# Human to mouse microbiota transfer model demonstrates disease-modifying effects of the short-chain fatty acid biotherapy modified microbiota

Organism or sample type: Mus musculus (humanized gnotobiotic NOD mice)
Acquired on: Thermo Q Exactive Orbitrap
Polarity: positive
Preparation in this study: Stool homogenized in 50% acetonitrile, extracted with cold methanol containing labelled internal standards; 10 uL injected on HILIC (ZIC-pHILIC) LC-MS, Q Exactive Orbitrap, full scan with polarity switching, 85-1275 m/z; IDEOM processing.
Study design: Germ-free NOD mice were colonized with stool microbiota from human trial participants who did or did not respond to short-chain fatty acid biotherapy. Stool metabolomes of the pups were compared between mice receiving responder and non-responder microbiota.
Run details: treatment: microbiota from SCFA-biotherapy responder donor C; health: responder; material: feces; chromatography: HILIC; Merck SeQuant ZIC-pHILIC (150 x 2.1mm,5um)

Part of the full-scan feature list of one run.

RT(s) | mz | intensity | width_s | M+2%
491 | 282.1093 | 1.7e6 | 34 | -
491 | 187.0720 | 1.6e6 | 14 | -
491 | 167.0820 | 1.3e6 | 39 | -
491 | 365.1434 | 1.2e6 | 5 | -
492 | 249.0854 | 2.4e6 | 59 | -
492 | 286.1765 | 1.8e6 | 23 | -
492 | 257.1018 | 1.7e6 | 18 | -
492 | 260.0783 | 1.7e6 | 17 | -
492 | 306.1560 | 1.5e6 | 6 | -
492 | 280.1296 | 1.4e6 | 16 | -
492 | 252.0983 | 1.3e6 | 38 | -
492 | 196.0611 | 1.1e6 | 15 | -
492 | 423.1997 | 1.0e6 | 9 | -
493 | 313.1190 | 4.4e6 | 15 | -
494 | 248.1034 | 1.9e6 | 34 | -
494 | 220.1371 | 1.5e6 | 25 | -
494 | 285.1088 | 1.1e6 | 12 | -
494 | 264.0865 | 1.8e6 | 33 | -
494 | 220.0977 | 1.3e6 | 17 | -
494 | 466.1932 | 1.2e6 | 21 | -
494 | 334.1294 | 1.2e6 | 34 | -
494 | 367.1861 | 1.1e6 | 84 | -
494 | 262.1077 | 1.1e6 | 18 | -
494 | 243.1073 | 1.0e6 | 17 | -
495 | 224.1399 | 3.8e6 | 34 | -
495 | 133.0321 | 2.3e6 | 14 | -
495 | 388.1600 | 1.4e6 | 53 | -
495 | 309.0970 | 1.3e6 | 11 | -
495 | 177.1240 | 1.1e6 | 8 | -
496 | 322.1766 | 2.4e6 | 22 | -
496 | 155.0797 | 2.1e6 | 10 | -
496 | 255.1072 | 1.4e6 | 20 | -
496 | 390.1870 | 1.2e6 | 13 | -
496 | 402.1520 | 1.2e6 | 8 | -
496 | 360.1916 | 1.2e6 | 40 | -
497 | 301.1765 | 1.7e6 | 35 | -
497 | 263.1393 | 1.4e6 | 23 | -
497 | 264.1455 | 1.3e6 | 25 | -
497 | 383.1824 | 1.2e6 | 24 | -
497 | 404.1837 | 1.1e6 | 14 | -
